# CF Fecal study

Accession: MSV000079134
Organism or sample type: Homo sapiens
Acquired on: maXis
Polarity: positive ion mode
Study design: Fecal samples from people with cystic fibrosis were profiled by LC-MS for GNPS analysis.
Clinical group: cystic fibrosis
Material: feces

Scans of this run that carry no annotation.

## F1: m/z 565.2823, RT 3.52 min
strong (>30%): 565.2834
medium (5-30%): 129.1012 143.0840 201.1229 217.1220 229.1578 244.1289 279.1307 324.1909 325.0655 338.2056 529.1383 545.2986 562.2850 563.3184
weak (<5%): 173.1310 221.0906 225.1251 278.1136 492.1412

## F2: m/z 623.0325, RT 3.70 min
strong (>30%): 289.9397 325.1595 393.9689 413.9744 455.9882 475.9903 477.9896 540.0045 558.0179 623.0316
medium (5-30%): 120.0858 125.9889 136.0742 243.9382 268.9832 269.9373 279.1310 290.9351 301.1527 307.1528 320.1947 329.9596 331.9513 373.9615 391.9692 415.9737 457.9803 540.9995

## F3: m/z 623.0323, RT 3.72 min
strong (>30%): 475.9908 477.9874 540.0014 558.0117 623.0298
medium (5-30%): 136.0751 169.0982 191.9589 204.9732 226.1182 245.1162 247.1016 287.9575 289.9452 290.9285 325.1624 329.9562 331.9543 349.9686 351.9607 353.9579 393.9719 394.9671 395.9724 413.9726 455.9870 538.0124 620.3363

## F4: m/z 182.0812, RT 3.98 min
strong (>30%): 156.1381
medium (5-30%): 141.9615 157.1425 180.0986
weak (<5%): 136.0717 164.0777 166.0914

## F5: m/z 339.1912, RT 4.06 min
strong (>30%): 136.0766 164.0701 182.0815
medium (5-30%): 120.0848 126.0915 165.0724 183.0860
weak (<5%): 182.1091 337.1015

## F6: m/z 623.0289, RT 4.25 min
strong (>30%): 455.9876 475.9965 540.0050 558.0115 623.0297
medium (5-30%): 180.1016 226.9738 245.9398 269.9360 274.9315 289.9419 291.9429 309.9542 311.9435 317.1469 329.9563 331.9543 344.1736 351.9635 393.9735 413.9683 466.2276 467.2363 468.2457 477.9851 495.9898 591.3112 592.3217

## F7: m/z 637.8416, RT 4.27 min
strong (>30%): 229.1545 510.2250 511.2233 635.3063 636.3086
medium (5-30%): 120.0818 137.0569 215.1399 230.1563 258.1060 287.1428 295.1429 303.1607 333.0627 333.1249 343.1301 344.1346 355.1561 357.1904 358.1955 388.2067 512.2303 513.2329 545.3048 546.3155 583.3102 584.3173 594.3255

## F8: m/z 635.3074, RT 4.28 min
strong (>30%): 343.1295 510.2233 635.3044
medium (5-30%): 120.0784 126.0932 159.0723 185.1665 226.1194 229.1542 237.0958 263.1376 291.1784 325.1219 333.0632 333.1758 334.0667 341.1523 344.1322 345.1453 392.2201 450.1998 492.2141 511.2277 512.2251 633.3270
weak (<5%): 151.0742 173.0887 178.0878

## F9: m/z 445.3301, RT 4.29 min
strong (>30%): 430.3314 445.3307
medium (5-30%): 128.0705 177.1659 253.1945 315.2329 333.2424 428.3154 429.3213 431.3310
weak (<5%): 93.0692 100.0765 107.0867 121.1006 123.1151 131.0868 135.1177 143.0834 147.1199 158.1211 161.1322 163.1508 165.0910 296.0268 297.2247 334.2437 411.1862 427.3015

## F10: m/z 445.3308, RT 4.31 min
strong (>30%): 430.3301
medium (5-30%): 128.0694 140.1077 159.1143 165.0875 177.1640 255.2119 271.1967 273.2191 297.2205 428.3131 431.3345 445.3281
weak (<5%): 113.0926 119.0913 151.0423 156.1028 157.1003 163.1511 173.1304 204.1418 259.2062 315.2288 383.2988 411.1812 412.1888 412.3212 429.3164

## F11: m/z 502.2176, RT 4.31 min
strong (>30%): 345.1433 348.1306
medium (5-30%): 138.0908 180.1062 243.1126 275.0990 289.1167 346.1465 347.1231 349.1340 502.2152
weak (<5%): 199.1786 215.0821 227.1234 229.0974 267.1014 284.1214 317.1538 327.1321 361.1429 469.2177

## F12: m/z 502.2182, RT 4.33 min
strong (>30%): 345.1439 348.1306
medium (5-30%): 138.0907 180.1035 229.0975 243.1106 275.1030 289.1167 317.1522 346.1473 349.1378 469.2171
weak (<5%): 150.0915 164.0696 166.0455 185.1313 213.1032 269.0927 271.1086 285.1281 290.1239 327.1308 347.1226 350.1362 385.2689 468.2118 502.2227

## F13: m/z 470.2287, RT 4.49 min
strong (>30%): 345.1439
medium (5-30%): 121.1020 162.0955 180.1038 184.1158 259.2010 291.1670 327.1303 346.1475 467.2921 468.3039 470.2259
weak (<5%): 131.0845 135.1181 159.0986 161.1323 179.1198 199.1764 224.1078 233.1578 241.1315 266.1173 273.0659 308.1519 317.1457 323.2349 347.1522

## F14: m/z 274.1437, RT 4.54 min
strong (>30%): 274.1438
medium (5-30%): 105.0665 115.0538 123.0414 133.0640 143.0481 147.0456 151.1025 161.0590 171.0448 189.0541 190.0579
weak (<5%): 148.0487

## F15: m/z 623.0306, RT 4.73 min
strong (>30%): 393.9687 475.9889 540.0040 623.0301
medium (5-30%): 188.0108 246.9840 268.9957 269.9370 270.9846 289.9454 290.0035 290.9315 291.9387 329.9551 331.9535 333.9413 349.9641 351.9631 353.9555 413.9743 415.9717 416.9570 455.9814 457.9801 477.9907 517.9944 542.0544 558.0196

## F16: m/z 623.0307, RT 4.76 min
strong (>30%): 413.9778 475.9910 477.9898 540.0032 558.0145 623.0319
medium (5-30%): 185.9473 221.1331 245.9409 269.9324 274.9324 288.9318 290.9284 291.9438 329.9569 351.9605 352.0231 353.9590 391.2845 393.9691 395.9634 411.9789 414.9787 415.9693 416.9593 455.9829 469.2581 559.0123

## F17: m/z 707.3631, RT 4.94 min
strong (>30%): 707.3640
medium (5-30%): 150.0926 248.0949 290.1019 343.1576 357.2780 358.2786 379.1688 397.1676 439.1865 450.2390 457.1961 458.2039 459.1905 504.2426 505.2513 522.2560 523.2455 564.2759 582.2784 583.2790 584.2887 689.3650 705.3510
weak (<5%): 345.1806 351.1716 366.1564 369.1798

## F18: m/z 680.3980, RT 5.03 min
strong (>30%): 146.0589 680.3997
medium (5-30%): 129.1018 155.0812 182.0815 198.1858 228.1031 229.1339 245.1280 273.1203 274.1546 290.1510 310.1753 336.1555 371.2361 410.2081 455.2251
weak (<5%): 120.0896 147.0593 147.1125 226.1802 237.1070 247.1428 262.1111 291.1519 293.1501 311.1801 320.1362

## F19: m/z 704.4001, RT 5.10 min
strong (>30%): 704.4008
medium (5-30%): 118.0615 146.0605 147.0646 155.0813 222.1833 273.1232 290.1506 294.1515 310.1779 336.1557 410.2025 455.2243 702.3869
weak (<5%): 107.0831 149.0989 182.0828 186.0887 228.1025 274.1522 292.1667 310.2277 311.1797 319.1240 363.2999 381.3117 427.2339 437.2258

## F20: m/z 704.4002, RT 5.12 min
strong (>30%): 146.0607 704.3995
medium (5-30%): 118.0672 129.1026 136.0733 147.0626 155.0826 222.1851 228.1021 236.1051 245.1276 250.1812 274.1534 290.1497 293.1488 310.1765 311.1830 318.1451 336.1518 367.2509 381.3041 384.2163 388.1852 395.2321 410.2237 438.2076 455.2265 702.3776

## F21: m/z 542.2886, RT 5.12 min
strong (>30%): 162.1125
medium (5-30%): 163.1143 483.2154 542.2885
weak (<5%): 339.1747 381.1812

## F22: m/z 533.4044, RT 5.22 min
strong (>30%): 533.4055
medium (5-30%): 158.0940 175.1240 177.1270 531.3243
weak (<5%): 179.1430 184.0761 199.1499 456.3477 491.1398 498.3690

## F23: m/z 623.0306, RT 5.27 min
strong (>30%): 475.9899 540.0044 623.0330
medium (5-30%): 125.9892 146.0598 147.1174 175.1435 204.9722 206.9663 248.9176 269.9339 289.9429 290.9272 291.9360 331.9526 333.9485 351.9606 352.9447 391.9692 393.9684 413.9769 439.3605 455.9846 457.9922 475.3429 477.9908 540.9987 558.0190

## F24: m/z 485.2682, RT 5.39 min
strong (>30%): 162.1130
medium (5-30%): 149.1339 159.1151 164.1190 173.1334 187.1500 223.1537 324.1615 395.3321 413.2997 425.3404 426.1896 431.3180 443.3553 483.2855 485.2678
weak (<5%): 429.2947

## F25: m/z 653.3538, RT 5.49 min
strong (>30%): 146.0600 428.1822
medium (5-30%): 113.0750 118.0647 136.0744 147.0640 182.0831 201.1014 219.1110 228.1042 236.1071 247.1078 248.1123 265.0886 282.1134 283.1280 371.2331 383.1595 429.1852 430.1848 653.3547
weak (<5%): 158.0969 176.1082 180.0654 198.1845 270.1146 276.1326 472.2798

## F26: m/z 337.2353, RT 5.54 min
strong (>30%): 337.2340
medium (5-30%): 335.2188

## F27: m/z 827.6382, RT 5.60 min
strong (>30%): 355.2633 373.2729 391.2838
medium (5-30%): 145.0969 161.1304 253.1874 261.1823 309.2560 310.2602 337.2530 356.2680 357.2744 374.2765 375.2835 381.3112 391.3459 392.2870 413.2665 417.3328
weak (<5%): 149.1300 173.1296 191.1141 201.1656 229.1949 435.2382 435.3419 436.3387 437.2115

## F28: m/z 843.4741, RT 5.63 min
strong (>30%): 391.2845 453.2037 455.2037 843.4711
medium (5-30%): 309.2570 337.2475 355.2658 356.2664 357.2766 373.2730 374.2762 392.2886 408.3076 413.2698 436.1854 449.3280 451.3132 452.3255 452.3633 453.2946 454.2075 454.2835 456.2092 457.2057 457.3238 494.2269 825.4589 839.4764

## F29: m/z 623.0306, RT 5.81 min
strong (>30%): 269.9375 331.9536 393.9727 455.9824 475.9953 477.9865 540.0058 558.0116 623.0312
medium (5-30%): 125.9925 147.1138 204.9757 245.9347 268.9846 274.9303 288.9296 289.9454 291.9389 352.9474 353.9620 371.9615 373.9602 374.0197 391.9735 413.9778 415.9685 457.9842 621.3742

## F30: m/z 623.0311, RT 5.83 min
strong (>30%): 540.0071 623.0316
medium (5-30%): 170.9691 206.9665 246.9188 269.9350 270.9873 274.9359 287.9391 289.9394 290.9363 291.9335 292.9300 316.9506 331.9547 351.9608 352.0233 373.9617 391.9784 393.9695 413.9723 415.9707 455.9875 475.9921 477.9930 541.0051 558.0178 583.2927

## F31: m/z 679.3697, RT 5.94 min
strong (>30%): 146.0598 428.1806
medium (5-30%): 118.0659 119.0727 120.0825 140.1475 182.0864 219.1089 223.0767 224.2046 236.1060 247.1086 252.1965 265.0873 270.1121 282.1125 283.1263 309.1055 337.2448 371.1553 383.1626 400.1803 429.1826 430.1823 498.3054 679.3665
weak (<5%): 147.0632 245.1220

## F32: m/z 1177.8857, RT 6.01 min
strong (>30%): 357.2824 358.2836 785.5944 786.5983
medium (5-30%): 339.2684 357.8994 359.2856 375.2897 376.2926 787.5998
weak (<5%): 321.2565 340.2713 788.6008

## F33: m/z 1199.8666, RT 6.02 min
strong (>30%): 415.2833 807.5746
medium (5-30%): 416.2855 433.2923 808.5765 809.5792
weak (<5%): 417.2879

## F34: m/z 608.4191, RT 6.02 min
strong (>30%): 357.2792 449.2574 608.4169
medium (5-30%): 135.1211 149.1347 161.1309 181.1234 189.1629 201.1631 207.1312 215.1762 221.1497 247.1705 321.2610 358.2818 359.2903 413.2355 431.2480 432.2520 450.2603 451.2538 467.2656 468.2666
weak (<5%): 245.1832

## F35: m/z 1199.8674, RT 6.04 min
strong (>30%): 415.2836 807.5748
medium (5-30%): 416.2863 433.2924 808.5759 809.5795
weak (<5%): 417.2879

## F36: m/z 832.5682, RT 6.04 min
strong (>30%): 299.2581 440.2773
medium (5-30%): 300.2608 422.2652 441.2807
weak (<5%): 268.2639 383.3290 438.3609 442.2833

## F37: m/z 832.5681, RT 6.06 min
strong (>30%): 299.2572 440.2765
medium (5-30%): 155.0112 300.2614 357.2783 358.2811 367.2995 422.2632 437.1930 438.1963 438.3634 441.2782 443.2841 443.3123
weak (<5%): 161.1299 191.1812 269.2509 301.2607 368.3013 383.3324 385.3113 415.2802 423.2761

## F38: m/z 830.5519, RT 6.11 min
strong (>30%): 299.2573 365.3198 440.2769 441.2796
medium (5-30%): 155.0089 173.0244 216.0661 268.2625 300.2634 355.2590 366.3208 367.3252 373.2733 379.2234 383.3284 384.3370 401.3437 422.2665 423.2673 437.1937 438.1958 442.2832 443.2706
weak (<5%): 191.1827 357.2844 439.3495 445.2043 809.6255

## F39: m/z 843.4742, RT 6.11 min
strong (>30%): 453.2002 454.3878 455.1934 843.4805
medium (5-30%): 105.0698 311.2581 355.2609 356.2692 365.3177 366.3259 373.2699 383.3325 384.3346 397.3070 398.3104 401.3414 408.3093 413.2671 415.3182 433.1683 454.2069 455.3939 456.2043 457.1900 471.2111 473.2084 474.2039 475.2175

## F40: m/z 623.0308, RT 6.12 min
strong (>30%): 351.9594 393.9702 413.9747 477.9884 540.0074 558.0135 623.0301
medium (5-30%): 245.9373 270.9818 287.9443 289.9416 290.9270 291.9422 292.9272 311.9457 329.9625 331.9542 337.2572 371.9724 373.9597 411.9784 413.2622 455.9849 469.3372 475.9941 478.9820 541.0125 559.0163

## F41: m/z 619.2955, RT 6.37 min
strong (>30%): 289.9416 331.9517 393.9721 395.0479 415.9639 455.9971 540.0003 558.0150 619.2936
medium (5-30%): 163.1126 229.9224 269.9380 286.0691 287.9412 290.9240 301.1699 302.3074 329.9571 351.9700 373.9591 394.9564 395.9647 397.0463 411.9714 413.9790 475.9937 477.9929 617.2656

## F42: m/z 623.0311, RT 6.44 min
strong (>30%): 331.9546 413.9769 475.9922 477.9893 540.0043 558.0119 623.0286
medium (5-30%): 98.9881 155.0116 165.0980 211.0346 212.9177 274.9322 290.9284 291.9339 311.9491 333.9444 351.9608 353.9543 371.9675 373.9696 391.9805 393.9700 411.9810 415.9699 455.9899 531.2520 541.0063

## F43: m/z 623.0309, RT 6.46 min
strong (>30%): 155.0124 393.9726 415.9705 475.9948 477.9886 540.0073 623.0289
medium (5-30%): 186.9626 229.0522 234.9772 245.9329 267.9443 269.9311 289.9440 290.0071 291.9456 324.2938 329.9527 331.9545 353.9542 384.1591 391.9770 413.9800 416.9712 455.9871 469.2881 541.0082 558.0199

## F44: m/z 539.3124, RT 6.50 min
strong (>30%): 483.2453
medium (5-30%): 104.1070 105.1117 146.9820 319.1873 337.2094 337.2730 338.2748 473.2044 484.2502 495.3364 502.3270 513.3635 539.3098
weak (<5%): 455.1869

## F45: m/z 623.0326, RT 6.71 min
strong (>30%): 393.9670 477.9890 540.0057 558.0170 621.2972 623.0326
medium (5-30%): 125.9904 188.0096 267.9435 269.9357 274.9332 283.0229 285.9543 289.9512 290.9279 311.9494 331.9521 351.9637 353.9668 354.9434 411.9810 413.9796 414.9767 455.9883 457.9845 475.9947 494.0019 602.0330

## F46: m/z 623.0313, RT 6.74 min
strong (>30%): 393.9678 540.0039 558.0179 621.2992 623.0300
medium (5-30%): 155.0123 269.9364 274.9352 285.9521 287.9419 289.9446 290.9250 292.9175 309.9508 329.9595 331.9551 339.2852 351.9584 352.0247 371.9678 411.9874 415.9742 441.2337 455.9872 457.9785 475.9958 477.9879 559.0234

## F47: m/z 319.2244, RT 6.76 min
strong (>30%): 319.2242
medium (5-30%): 248.1641 257.1671 295.6859 307.1937 316.2010
weak (<5%): 296.1880

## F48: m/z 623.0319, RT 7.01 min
strong (>30%): 393.9671 477.9887 540.0082 623.0312
medium (5-30%): 152.0708 234.9735 245.9349 247.9310 268.9151 285.9480 289.9450 329.9551 331.9545 332.9336 333.9554 349.9635 351.9597 352.9463 373.9632 395.9665 413.9822 415.9779 455.9885 475.9958 478.9827 541.0037 558.0139 559.0189

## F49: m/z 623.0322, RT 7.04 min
strong (>30%): 393.9715 477.9879 540.0054 558.0179 623.0334
medium (5-30%): 206.9749 228.9731 245.9350 246.9138 289.9427 291.9379 309.9499 329.9527 331.9519 352.9473 353.9639 354.9563 373.9649 391.9721 413.9772 415.9671 455.9855 457.9898 475.9940 541.0043 557.2849 583.2927 620.3583

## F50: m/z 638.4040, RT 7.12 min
strong (>30%): 134.0602 152.0696 638.4022
medium (5-30%): 134.0900 135.0657 153.0728 177.1681 187.1491 205.1559 232.1783 265.0812 283.2032 341.1476 341.2112 343.1497
weak (<5%): 159.1119

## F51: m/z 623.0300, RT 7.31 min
strong (>30%): 455.9867 477.9859 540.0049 623.0335
medium (5-30%): 186.9617 237.1615 248.9826 254.9267 269.9402 288.9305 289.9444 290.9283 291.9375 309.9480 331.0099 331.9530 371.9683 393.9752 413.9769 415.9627 456.9958 457.9815 475.9918 478.9938 495.9954 558.0220 581.2885 598.3141
